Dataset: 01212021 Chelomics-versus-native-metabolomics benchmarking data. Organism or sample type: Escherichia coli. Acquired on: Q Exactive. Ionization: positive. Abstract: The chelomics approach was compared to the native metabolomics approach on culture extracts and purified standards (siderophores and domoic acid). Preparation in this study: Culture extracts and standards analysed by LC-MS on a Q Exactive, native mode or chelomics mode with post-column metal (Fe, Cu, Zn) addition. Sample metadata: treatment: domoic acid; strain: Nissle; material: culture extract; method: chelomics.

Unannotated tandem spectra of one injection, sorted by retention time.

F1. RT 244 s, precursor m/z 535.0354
302.9887:100%
188.0741:86%
535.0364:50%
348.9765:47%
301.9813:25%
293.9568:22%
347.9687:13%
312.3722:9%
244.1295:7%
142.0682:6%
144.0841:6%
312.3403:5%
183.9513:5%
294.9422:5%

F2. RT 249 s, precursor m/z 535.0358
302.9886:100%
188.0741:95%
535.0353:57%
348.9762:50%
301.9812:30%
293.9581:23%
347.9692:17%
144.0840:11%
183.9517:11%
142.0686:8%
260.9782:7%
78.1120:6%
276.9310:5%
259.9691:5%

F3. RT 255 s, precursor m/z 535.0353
302.9885:100%
188.0740:88%
348.9756:50%
535.0350:49%
301.9807:38%
293.9572:18%
347.9679:15%
144.0846:10%
142.0685:7%
302.9540:5%
183.9515:5%
259.9691:4%
276.9334:4%
489.0298:4%

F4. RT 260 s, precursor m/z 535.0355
302.9888:100%
188.0741:81%
348.9766:48%
535.0368:43%
301.9808:40%
293.9572:21%
347.9678:12%
86.0970:11%
142.0686:10%
308.1944:6%
183.9508:5%
129.1022:5%
278.9892:5%
464.2841:5%

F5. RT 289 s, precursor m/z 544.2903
86.0970:100%
157.0974:47%
185.0920:30%
544.2945:21%
183.1492:16%
413.2008:15%
298.1762:14%
229.1185:10%
326.1717:8%
201.1234:7%
169.1335:5%
280.1647:5%
199.1083:5%
211.1446:4%

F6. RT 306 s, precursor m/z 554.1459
367.0783:100%
261.0694:49%
173.0711:30%
554.1462:7%
233.0743:6%
229.1549:6%
86.0972:5%
249.0688:3%
295.0570:2%
161.0711:2%
293.0415:2%
120.0810:2%
279.0803:1%
89.0062:1%

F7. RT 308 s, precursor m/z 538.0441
350.9767:100%
304.9889:30%
322.9817:27%
86.0971:2%
183.1492:1%
332.9656:1%
120.0808:1%
211.1442:1%
203.9445:1%
215.1387:1%

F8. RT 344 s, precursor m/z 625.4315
268.1657:100%
155.0815:70%
86.0970:64%
353.2552:56%
625.4283:53%
183.1496:49%
211.1446:43%
381.2494:40%
494.3340:21%
240.1708:19%
466.3403:18%
455.3231:11%
245.1848:11%
199.1804:10%

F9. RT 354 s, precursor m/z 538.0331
297.9400:100%
350.9693:80%
466.9962:75%
322.9720:74%
305.9867:74%
142.0686:63%
538.0342:45%
351.9742:43%
290.9992:37%
304.9794:35%
494.0432:35%
296.9564:31%
289.9914:31%
352.9817:31%

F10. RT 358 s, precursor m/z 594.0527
326.0212:100%
406.9859:85%
327.0289:51%
262.0771:45%
173.0710:24%
261.0693:24%
293.0411:18%
201.1023:11%
514.0965:9%
343.0242:7%
160.0631:6%
206.0506:6%
265.0465:5%
276.0715:4%

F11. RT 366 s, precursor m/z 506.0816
319.0150:100%
506.0819:65%
337.0257:28%
265.9884:23%
283.9991:18%
291.0380:11%
435.0445:8%
303.0382:5%
460.0937:4%
273.0261:2%
247.9759:1%

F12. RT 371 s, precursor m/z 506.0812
319.0148:100%
506.0818:75%
337.0258:30%
265.9885:23%
283.9989:18%
291.0381:11%
435.0453:10%
460.0947:5%
303.0380:4%
86.0970:2%
247.9767:2%
173.1664:1%
460.0319:1%
356.9318:1%

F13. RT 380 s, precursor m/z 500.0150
325.9510:100%
394.9725:21%
159.0586:20%
313.0684:17%
500.0141:16%
190.0322:16%
312.6721:15%
279.0799:14%
293.0410:14%
343.9642:13%
204.9824:12%
121.0290:11%
368.9954:11%
412.9794:11%

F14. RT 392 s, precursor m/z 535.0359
302.9885:100%
188.0741:75%
348.9761:43%
535.0351:37%
301.9809:34%
293.9580:14%
347.9683:13%
142.0686:10%
144.0843:8%
183.9516:8%
260.9771:5%
259.9703:4%
278.9890:4%
294.9408:4%

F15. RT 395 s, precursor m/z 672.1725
224.0553:100%
208.0605:39%
137.0234:17%
196.0602:14%
121.0287:12%
178.0497:10%
206.0446:9%
157.0609:6%
180.0654:5%
162.0550:4%
190.0497:4%
242.0651:4%
431.1101:3%
293.0770:2%

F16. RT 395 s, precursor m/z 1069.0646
535.0354:100%
188.0741:88%
302.9884:54%
348.9763:37%
301.9805:33%
293.9579:20%
347.9682:13%
144.0843:10%
142.0687:8%
294.9421:3%
259.9698:3%
319.9903:3%
278.9883:3%
260.9786:3%

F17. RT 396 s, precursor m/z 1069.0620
535.0355:100%
188.0741:88%
302.9886:51%
348.9760:37%
301.9808:28%
293.9578:16%
347.9678:13%
144.0841:9%
142.0685:7%
259.9710:4%
278.9886:3%
294.9442:3%
313.9808:3%
277.9809:3%

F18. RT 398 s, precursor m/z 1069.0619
535.0352:100%
188.0740:81%
302.9886:48%
348.9763:29%
301.9803:19%
347.9690:17%
293.9572:14%
144.0845:9%
142.0686:7%
294.9383:5%
284.2876:5%
76.0573:4%
117.9411:3%

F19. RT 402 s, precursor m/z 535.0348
302.9883:100%
188.0739:93%
348.9760:48%
535.0350:47%
301.9804:33%
293.9577:18%
347.9681:15%
144.0841:9%
142.0685:9%
183.9514:8%
260.9777:5%
259.9696:4%
319.9930:4%
278.9885:3%

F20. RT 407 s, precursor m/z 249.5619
208.9437:100%
226.9541:50%
142.0687:46%
190.0317:43%
188.0742:40%
185.9282:32%
203.9384:25%
120.0446:23%
101.0062:14%
206.0274:12%
178.0326:11%
182.0495:9%
191.0405:8%
84.9604:8%

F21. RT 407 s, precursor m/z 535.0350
302.9884:100%
188.0740:94%
535.0353:53%
348.9761:49%
301.9805:34%
293.9577:20%
347.9683:16%
144.0841:10%
142.0686:9%
183.9513:7%
260.9774:5%
259.9698:5%
278.9883:3%
319.9928:3%

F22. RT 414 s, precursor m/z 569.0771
190.0322:100%
328.0571:83%
178.0319:38%
151.0326:27%
569.0795:25%
183.0046:19%
213.0153:18%
150.0247:13%
224.0203:12%
551.0701:11%
330.0725:9%
222.0043:7%
191.0396:6%
294.0693:6%

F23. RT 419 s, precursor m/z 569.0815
190.0322:100%
328.0575:89%
178.0324:42%
151.0326:29%
569.0813:29%
213.0150:22%
224.0195:19%
551.0737:16%
183.0045:15%
150.0248:15%
222.0049:8%
373.0338:7%
201.0159:6%
294.0695:6%

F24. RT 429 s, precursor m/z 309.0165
309.0170:100%
221.9839:61%
263.0107:40%
203.0274:14%
205.0222:12%
219.9886:4%
220.9915:3%
265.0262:3%
231.0376:3%
143.9738:3%
229.0428:3%
86.9905:2%
88.9862:2%
261.0148:2%

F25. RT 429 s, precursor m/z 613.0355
307.0206:100%
219.9887:23%
261.0151:14%
203.0274:6%
229.0430:2%
263.0316:2%

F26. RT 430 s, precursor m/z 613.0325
307.0206:100%
219.9886:26%
261.0152:14%
203.0273:7%
229.0431:2%
263.0303:1%

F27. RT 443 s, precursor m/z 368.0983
368.0984:100%
213.0772:15%
215.0726:11%
212.0740:10%
214.0686:10%
201.0772:7%
172.0604:7%
200.0740:6%
202.0690:6%
203.0725:6%
249.0605:5%
248.0571:3%
191.0356:2%
193.0310:2%

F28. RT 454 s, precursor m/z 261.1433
261.1450:100%
105.0706:12%
220.1698:11%
142.0686:9%
95.0862:8%
190.0325:8%
91.0545:7%
81.0702:7%
104.9926:5%
85.9191:5%
128.8874:4%
219.8255:4%
76.9049:4%

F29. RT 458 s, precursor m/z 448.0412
289.0099:100%
261.0150:57%
219.9886:47%
285.0693:36%
212.0381:17%
448.0433:13%
144.0659:7%
403.9923:5%
160.0425:4%
184.0430:4%
237.0150:3%
114.0372:3%
307.0014:3%
386.0444:3%

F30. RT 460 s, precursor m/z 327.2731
95.0164:100%
327.2721:43%
77.0060:38%
144.0445:21%
118.0323:9%
295.0572:8%
190.0313:7%
81.0706:6%
95.0860:5%
97.1016:4%
309.2603:4%
83.0862:4%
109.1014:3%
312.8655:3%
